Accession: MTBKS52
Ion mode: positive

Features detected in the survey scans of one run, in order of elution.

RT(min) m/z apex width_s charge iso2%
10.24 515.301 1.0e1 4 - -
10.25 497.306 2.3e1 5 - -
10.26 115.961 2.3e1 4 - -
10.26 111.980 2.1e1 4 - -
10.27 337.234 6.1e1 12 - -
10.27 186.956 4.7e1 8 - -
10.27 346.292 3.4e1 5 - -
10.27 113.013 1.2e1 24 - -
10.28 169.976 1.6e1 6 - -
10.28 112.517 1.2e1 4 - -
10.29 100.507 3.0e1 10 - -
10.29 730.273 2.9e1 10 - -
10.30 659.352 2.7e1 5 - -
10.31 112.958 1.7e1 4 - -
10.31 158.000 1.4e1 8 - -
10.31 701.363 1.1e1 3 - -
10.31 130.007 9.1e0 4 - -
10.32 731.267 1.9e1 6 - -
10.32 390.322 1.9e1 5 - -
10.32 338.234 1.4e1 4 - -
10.33 117.934 1.2e1 3 - -
10.34 111.519 2.2e1 17 - -
10.34 171.983 1.5e1 5 - -
10.36 141.961 4.9e1 12 - -
10.36 128.951 4.4e1 8 - -
10.37 366.141 1.4e1 6 - -
10.37 140.991 1.4e1 10 - -
10.38 171.990 1.0e1 11 - -
10.38 154.985 1.5e1 9 - -
10.39 476.268 6.2e1 6 - -
10.39 381.253 6.1e1 7 - -
10.40 111.983 1.9e1 2 - -
10.41 143.957 2.4e1 6 - -
10.42 520.269 3.6e1 5 - -
10.42 184.984 2.5e1 3 - -
10.42 477.271 2.0e1 9 - -
10.42 261.213 1.2e1 5 - -
10.43 141.964 4.2e1 3 - -
10.43 117.959 1.2e1 4 - -
10.43 139.986 2.7e1 6 - -
10.44 130.964 3.3e1 6 - -
10.45 115.965 2.5e1 8 - -
10.46 731.282 3.3e1 4 - -
10.46 113.010 1.1e1 4 - -
10.46 391.308 1.0e1 4 - -
10.46 100.009 9.1e0 5 - -
10.47 497.308 2.8e1 11 - -
10.47 382.252 1.2e1 3 - -
10.48 694.380 4.7e1 7 - -
10.48 701.347 2.1e1 3 - -
10.49 730.271 5.6e1 4 - -
10.49 128.952 4.3e1 15 - -
10.49 515.316 1.2e1 4 - -
10.50 153.975 1.0e1 5 - -
10.51 141.957 4.9e1 5 - -
10.51 368.138 9.1e0 3 - -
10.51 359.226 9.1e0 6 - -
10.51 165.987 9.1e0 3 - -
10.52 130.967 3.7e1 7 - -
10.52 241.880 1.9e1 8 - -
10.52 452.239 1.1e1 5 - -
10.53 184.986 1.6e1 4 - -
10.53 114.966 1.3e1 6 - -
10.57 141.957 4.9e1 2 - -
10.57 730.281 3.3e1 12 - -
10.57 145.946 8.8e0 5 - -
10.58 186.960 5.1e1 4 - -
10.58 261.216 1.5e1 4 - -
10.59 337.247 9.1e0 4 - -
10.59 130.010 9.1e0 4 - -
10.60 694.386 3.5e1 7 - -
10.60 142.995 8.8e0 4 - -
10.61 130.966 3.7e1 30 - -
10.61 335.250 2.4e1 5 - -
10.61 184.979 2.1e1 3 - -
10.61 540.302 1.9e1 6 1 -
10.61 142.963 9.1e0 7 - -
10.63 700.344 3.2e1 5 - -
10.63 169.983 1.0e1 5 - -
10.64 353.270 6.9e1 5 - -
10.64 731.274 2.1e1 7 - -
10.64 336.253 9.1e0 5 - -
10.65 143.958 2.2e1 16 - -
10.65 114.968 8.9e0 5 - -
10.66 111.979 1.4e1 4 - -
10.66 159.957 1.2e1 6 - -
10.67 100.010 8.1e0 8 - -
10.68 139.986 3.0e1 8 - -
10.68 115.967 2.6e1 12 - -
10.69 335.257 2.0e1 5 - -
10.70 110.016 3.4e1 25 - -
10.71 367.132 1.2e1 4 - -
10.71 540.283 1.4e1 4 - -
10.71 171.989 1.3e1 6 - -
10.71 143.069 1.1e1 5 - -
10.72 700.353 2.9e1 4 - -
10.72 158.000 1.3e1 7 - -
10.72 595.274 1.3e1 4 - -
10.72 113.010 1.0e1 4 - -
10.74 354.270 1.9e1 7 - -
10.75 114.972 1.0e1 6 - -
10.76 243.881 9.1e0 3 - -
10.78 186.956 5.4e1 20 - -
10.78 141.957 4.2e1 5 - -
10.78 617.250 9.5e0 4 - -
10.84 165.985 1.0e1 6 - -
10.86 117.962 1.0e1 10 - -
10.87 156.976 1.1e1 5 - -
10.88 452.243 1.0e1 5 - -
10.89 141.958 4.9e1 6 - -
10.89 241.883 1.5e1 6 - -
10.90 142.986 1.2e1 5 - -
10.90 144.979 9.1e0 5 - -
10.91 113.010 1.3e1 3 - -
10.91 145.952 1.2e1 8 - -
10.93 143.959 2.9e1 13 - -
10.93 139.983 2.9e1 9 - -
10.93 125.967 8.5e0 4 - -
10.93 111.519 2.5e1 25 - -
10.93 577.274 1.4e1 4 - -
10.94 157.997 1.8e1 3 - -
10.98 142.992 1.2e1 3 - -
10.98 558.161 1.3e1 3 - -
10.99 113.963 5.0e1 75 - -
10.99 101.069 1.4e1 4 - -
10.99 112.958 1.3e1 13 - -
11.00 335.256 1.2e1 5 - -
11.01 128.949 4.2e1 23 1 -
11.01 505.254 3.4e1 4 - -
11.01 159.964 1.0e1 4 - -
11.02 113.014 1.3e1 7 - -
11.02 125.968 1.1e1 4 - -
11.04 158.004 1.6e1 5 - -
11.05 334.245 4.2e1 8 - -
11.05 559.156 1.6e1 4 - -
11.06 278.218 3.1e1 12 - -
11.07 184.983 2.3e1 4 - -
11.09 113.012 1.1e1 4 - -
11.10 115.961 2.0e1 4 - -
11.12 157.999 1.1e1 5 - -
11.12 182.981 1.0e1 4 - -
11.13 527.230 6.2e1 12 1 -
11.13 334.242 4.3e1 12 - -
11.14 527.238 6.0e1 5 - -
11.14 144.982 1.3e1 3 - -
11.14 145.950 1.2e1 3 - -
11.15 522.336 3.1e1 3 - -
11.15 100.009 1.2e1 21 - -
11.16 487.246 3.7e1 14 - -
11.17 505.249 4.7e1 4 - -
11.17 543.322 9.1e0 4 - -
11.17 159.966 8.8e0 6 - -
11.19 115.963 1.9e1 10 - -
11.19 143.064 1.1e1 6 - -
11.20 633.194 1.8e1 3 - -
11.21 165.984 1.0e1 5 - -
11.22 579.277 6.6e1 10 - -
11.22 158.002 1.0e1 4 - -
11.23 186.954 3.7e1 6 - -
11.23 143.958 2.7e1 8 - -
11.23 115.967 2.5e1 4 - -
11.23 101.069 1.3e1 7 - -
11.23 619.258 1.1e1 4 - -
11.23 112.954 9.1e0 10 - -
11.24 635.197 2.6e1 8 - -
11.24 634.189 9.1e0 4 - -
11.25 580.284 2.2e1 4 - -
11.25 113.016 1.8e1 9 - -
11.26 128.948 3.0e1 6 - -
11.26 157.998 1.0e1 4 - -
11.27 505.251 4.1e1 9 - -
11.27 128.951 3.7e1 19 - -
11.28 542.322 2.8e1 7 - -
11.29 158.959 7.1e1 6 - -
11.29 186.962 3.4e1 4 - -
11.29 130.966 3.4e1 12 - -
11.29 537.300 3.3e1 4 - -
11.30 633.195 1.8e1 3 - -
11.30 488.252 1.3e1 5 - -
11.31 528.239 1.5e1 5 - -
11.32 111.520 2.4e1 9 - -
11.33 140.991 1.4e1 4 - -
11.33 538.305 1.3e1 3 - -
11.34 115.967 2.6e1 5 - -
11.35 111.981 1.6e1 5 - -
11.36 337.271 3.5e1 5 - -
11.36 157.082 1.7e1 9 - -
11.36 619.241 1.3e1 3 - -
11.37 169.978 1.1e1 6 - -
11.38 241.881 1.8e1 8 - -
11.39 112.964 8.3e0 4 - -
11.40 469.120 9.5e0 4 - -
11.41 542.315 4.3e1 4 - -
11.41 452.235 2.5e1 4 - -
11.41 507.273 2.1e1 4 - -
11.42 100.012 1.1e1 4 - -
11.42 159.960 1.1e1 5 - -
11.43 579.272 6.9e1 18 - -
11.43 488.235 2.9e1 6 - -
11.44 157.999 1.2e1 4 - -
